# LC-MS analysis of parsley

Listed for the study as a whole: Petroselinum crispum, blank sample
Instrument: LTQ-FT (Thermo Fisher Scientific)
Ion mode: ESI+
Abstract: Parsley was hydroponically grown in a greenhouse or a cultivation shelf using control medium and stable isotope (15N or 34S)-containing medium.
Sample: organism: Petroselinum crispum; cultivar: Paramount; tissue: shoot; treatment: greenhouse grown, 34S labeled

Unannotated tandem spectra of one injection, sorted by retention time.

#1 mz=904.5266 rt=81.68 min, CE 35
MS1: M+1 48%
335.2939 426
355.3725 234
403.8601 341
411.1500 171
425.8397 539
436.3002 341
500.4694 682
516.8849 234
545.6558 533
676.9479 683
741.5476 426
742.3790 299
772.4088 220
781.3052 192
840.5942 999
858.6328 299
875.1485 448
886.2806 687

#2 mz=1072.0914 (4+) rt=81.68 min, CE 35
409.2253 97
410.4883 102
508.3375 173
579.4232 138
779.7335 78
786.6563 73
810.4648 82
844.4210 262
851.6931 165
899.8306 120
905.4980 77
909.0237 999
910.0056 264
1033.6294 82
1226.1924 115
1234.7343 951
1235.6270 248
1248.9534 201
1254.9039 119
1259.6080 335
1292.9104 815
1300.8679 135
1321.7648 250
1364.9952 92
1371.1409 92
1604.2808 92
1661.4841 78
1754.8777 70

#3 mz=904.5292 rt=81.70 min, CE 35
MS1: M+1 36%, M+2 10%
312.0891 568
323.8255 428
395.2018 342
466.2216 485
491.3828 913
515.5983 485
517.2253 513
537.3400 228
549.4849 342
553.3082 999
642.9813 456
690.5003 894
742.0333 256
751.2655 491
830.7228 459
872.2713 718
886.6972 342
887.2998 626

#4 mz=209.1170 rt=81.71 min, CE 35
121.0069 14
149.0264 18
162.0648 11
167.9559 376
177.0891 77
178.1274 13
181.0927 116
191.0917 15
194.1332 999

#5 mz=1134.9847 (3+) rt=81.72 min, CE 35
576.1785 144
588.2939 207
639.5867 209
648.3788 234
686.4144 397
699.4379 234
716.7063 162
824.4771 162
825.5228 224
866.5645 209
883.4033 162
972.5605 155
973.5709 293
985.3501 575
987.2805 126
1005.1230 144
1096.5397 135
1097.7308 261
1116.4437 216
1209.4285 991
1211.0786 117
1282.6410 999
1318.6088 171
1440.6150 153
1441.3322 342
1497.3877 387
1670.6384 297
1942.8861 180

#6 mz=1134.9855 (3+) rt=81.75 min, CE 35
356.0714 125
599.5724 234
645.3662 205
784.3391 102
820.2637 659
824.3831 95
840.4537 183
845.0784 169
936.5649 176
958.5770 300
970.6038 117
972.2913 999
994.0488 154
1004.3931 102
1050.7648 220
1096.1260 146
1209.4546 205
1282.5939 823
1283.8103 102
1364.3607 110
1415.0686 264
1440.5227 469
1458.2061 503
1514.8257 633

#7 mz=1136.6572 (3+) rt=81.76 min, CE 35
677.6759 241
822.0985 263
823.0829 134
899.5699 115
958.6927 130
993.9800 247
995.0428 225
996.4282 196
1004.8477 131
1051.0309 495
1051.7460 123
1107.5630 130
1181.1226 130
1209.6464 275
1210.2896 245
1283.1604 160
1283.9202 178
1284.7332 218
1365.7780 386
1408.5258 394
1417.6886 143
1441.8296 226
1442.5125 113
1445.6337 127
1450.9395 197
1459.4481 999
1485.1995 154
1515.9218 195

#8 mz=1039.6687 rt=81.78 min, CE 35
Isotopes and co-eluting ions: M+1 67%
443.0735 17
502.4295 417
520.4016 999
534.4439 33
623.2006 99
719.3711 12
737.5569 10
887.4078 21

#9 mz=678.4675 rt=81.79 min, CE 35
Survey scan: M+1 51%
271.2936 224
367.3386 161
412.4525 230
443.3089 95
478.1992 85
492.1068 119
493.4776 146
515.6075 102
516.2966 152
517.6116 392
519.8647 289
541.9612 118
544.1393 195
546.2689 177
548.5572 662
561.3929 434
574.3909 318
580.3072 76
582.8268 416
604.8459 68
606.1218 84
618.2409 171
621.5554 310
634.2572 136
642.7479 190
656.3909 336
660.4422 999
661.4366 499

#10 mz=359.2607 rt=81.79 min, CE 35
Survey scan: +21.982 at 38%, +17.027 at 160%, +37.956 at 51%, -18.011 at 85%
106.0657 48
110.9760 26
127.1112 15
150.8272 21
154.8395 30
175.0008 48
188.9822 17
239.2310 39
249.2281 20
251.0731 166
255.2533 24
271.2271 19
273.1916 16
282.2934 21
285.3473 21
289.2460 23
299.3167 33
300.3476 22
301.1353 27
307.7859 16
311.2177 27
312.3329 85
313.3147 73
315.1586 86
323.0959 35
330.9163 15
341.3484 999
342.1094 34

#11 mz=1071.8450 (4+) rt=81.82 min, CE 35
409.3215 80
411.1675 48
579.5286 67
650.1771 54
737.3612 51
778.5307 122
834.9381 82
843.4016 194
844.5150 351
845.3010 59
899.6450 78
908.4333 999
909.4452 291
964.6150 94
997.0535 52
1030.4119 52
1049.6946 50
1169.3561 85
1225.8870 89
1234.8014 842
1235.7156 298
1236.4722 74
1241.1658 64
1259.5895 272
1292.4629 655
1293.4709 73
1321.4756 60
1502.5638 48

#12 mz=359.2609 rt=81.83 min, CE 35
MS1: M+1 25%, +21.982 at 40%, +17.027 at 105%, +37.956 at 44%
105.9343 63
116.9717 23
152.0763 27
159.1487 17
165.1408 22
181.0897 25
211.0348 45
235.1079 21
241.1086 30
247.1426 15
251.1431 24
257.1399 22
271.2523 19
280.8233 49
284.8732 30
286.0657 51
288.3042 49
289.0274 24
296.2802 29
309.3553 25
314.2206 58
322.0775 29
323.2212 46
328.2816 27
331.1385 26
341.2348 999
342.2052 46
342.8776 21

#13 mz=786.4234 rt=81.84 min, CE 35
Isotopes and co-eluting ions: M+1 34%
374.2161 13
606.3319 164
624.3612 999
750.4114 17
768.3990 19

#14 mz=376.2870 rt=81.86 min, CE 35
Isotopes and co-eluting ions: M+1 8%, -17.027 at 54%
117.8718 119
128.9587 137
154.9579 137
213.0340 284
241.2533 130
250.2497 139
260.2499 266
271.7240 251
279.7579 999
287.2815 219
320.3941 377
327.7445 558
340.3830 202
348.3499 128
358.2966 238
359.0836 322
366.8049 554

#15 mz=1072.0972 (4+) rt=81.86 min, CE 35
409.2144 168
508.4137 66
679.4607 59
702.4803 61
778.9504 146
844.3987 137
895.0820 110
899.8069 75
908.6567 662
909.5117 81
1013.5953 54
1074.0288 56
1139.8602 57
1147.8799 68
1225.6578 62
1234.8726 999
1235.6382 213
1248.7942 65
1259.7764 93
1277.9009 58
1292.8177 532
1322.1801 74
1537.4786 115
1538.1957 54
1687.0792 50
1815.9711 72
1817.7489 52
1961.6759 83

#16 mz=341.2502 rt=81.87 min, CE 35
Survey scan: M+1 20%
123.0430 10
136.8282 17
162.8805 12
205.1199 38
247.2960 18
255.1937 12
297.3695 10
307.2711 49
314.3579 36
325.1326 999

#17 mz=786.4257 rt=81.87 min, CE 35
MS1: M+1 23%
605.9224 31
606.5232 133
623.7432 89
624.3757 999
768.4098 20

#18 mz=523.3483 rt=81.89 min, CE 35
183.9446 102
185.0909 69
186.1327 76
187.0034 31
337.2065 15
389.1432 13
435.2375 21
463.3016 12
464.9705 10
477.4738 17
503.4180 95
505.3253 999

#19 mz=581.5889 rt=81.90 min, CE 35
203.1424 128
287.1888 275
309.2019 111
310.9847 138
316.0090 122
349.2889 153
365.3568 95
367.2426 174
371.6684 161
377.1829 106
423.2455 133
433.9437 106
436.0850 201
448.8518 363
449.4746 176
451.4673 201
481.5539 153
489.4034 531
491.2997 111
497.2343 102
508.6613 112
519.2946 216
521.8293 250
530.9908 107
545.1205 463
553.1586 142
562.1320 121
563.3118 999

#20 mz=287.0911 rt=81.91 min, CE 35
200.9987 39
202.1495 76
202.9908 999
215.0921 21
217.0624 10
240.1536 15
255.1840 18
269.2329 18
278.0399 95

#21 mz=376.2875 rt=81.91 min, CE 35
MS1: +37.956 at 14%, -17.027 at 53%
119.9283 656
205.1358 573
223.1814 324
249.1534 612
279.8208 543
287.9349 500
291.2581 500
317.0652 349
319.2919 398
348.2433 273
358.3797 999

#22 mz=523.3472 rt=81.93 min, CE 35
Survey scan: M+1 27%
184.0910 162
185.0919 85
186.0703 119
187.0836 34
371.3268 10
419.1507 10
463.4624 33
503.4263 112
504.6993 153
505.4935 999

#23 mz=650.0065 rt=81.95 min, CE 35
216.0044 133
235.0545 202
251.0861 144
271.0469 309
292.8971 146
321.3752 187
365.1588 104
376.3739 190
412.1815 225
432.3317 89
447.2413 164
455.4513 132
475.3170 122
501.5183 127
507.3914 155
515.3958 92
518.7886 264
523.3607 109
558.1226 109
572.3492 175
586.7388 109
590.1204 218
593.3183 481
615.7756 277
616.6230 244
618.1540 402
631.3916 999
632.5168 407

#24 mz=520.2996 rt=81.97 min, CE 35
184.0894 320
502.3747 999

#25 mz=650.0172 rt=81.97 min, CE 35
188.9884 181
233.2177 270
255.2037 202
279.1694 331
288.9821 327
320.9081 443
323.1892 361
329.2703 248
385.2311 248
417.3589 259
425.1959 202
448.1463 277
455.1760 374
475.2208 428
484.3134 293
488.5281 295
507.9346 442
509.2403 425
517.3084 269
522.4151 191
532.9290 282
566.2728 180
591.7697 180
602.0853 338
615.6229 542
616.5342 451
631.3837 999
632.4199 932

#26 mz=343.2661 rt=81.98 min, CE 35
108.9687 24
123.1106 12
130.9070 11
151.0694 11
185.1088 14
205.1617 28
249.1623 23
297.3568 10
301.0702 17
307.3695 90
315.3001 15
325.2478 999

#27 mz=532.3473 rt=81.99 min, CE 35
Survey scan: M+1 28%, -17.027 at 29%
178.1730 81
191.0792 408
246.0690 146
257.3244 100
261.2309 171
269.2570 92
288.1409 94
289.0153 84
326.2297 84
335.4082 268
338.2318 107
346.1606 87
353.2577 999
362.8250 123
398.8099 94
399.6700 103
421.7613 97
423.8621 179
431.4088 223
486.3375 245
487.4230 387
494.4346 143
497.2196 469
502.3000 420
503.8008 145
514.5006 881
515.4176 307
523.0746 444

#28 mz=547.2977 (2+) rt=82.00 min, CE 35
197.5338 32
211.2714 40
212.1379 28
230.9870 43
292.1647 28
293.3442 31
296.4281 120
301.2860 33
309.3718 33
333.0892 29
376.1755 30
415.4063 32
463.3352 30
502.3668 731
503.4138 47
517.4023 42
520.3838 450
521.3164 63
522.6623 33
529.2235 173
532.2885 42
538.1281 95
572.5838 162
573.3156 525
574.2704 999
591.4061 120
989.3835 100
991.0306 29

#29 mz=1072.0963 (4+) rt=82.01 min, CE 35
409.3981 267
508.3326 138
579.2659 119
779.2269 107
826.9314 86
842.9828 172
844.5266 105
845.4360 112
895.5347 152
908.6172 562
909.3829 943
1107.2169 122
1221.8435 85
1225.7039 112
1234.7744 999
1235.6625 326
1236.3201 346
1249.2437 96
1259.6115 247
1292.8811 844
1293.7880 118
1301.4524 103
1322.0258 148
1538.4230 144
1548.0261 93
1588.1631 86
1753.0013 75
1822.9158 79

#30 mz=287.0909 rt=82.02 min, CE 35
201.0020 55
202.2430 111
203.0585 999
215.0236 14
240.1065 14
255.2210 17
268.1997 12
269.2397 22
278.0724 110
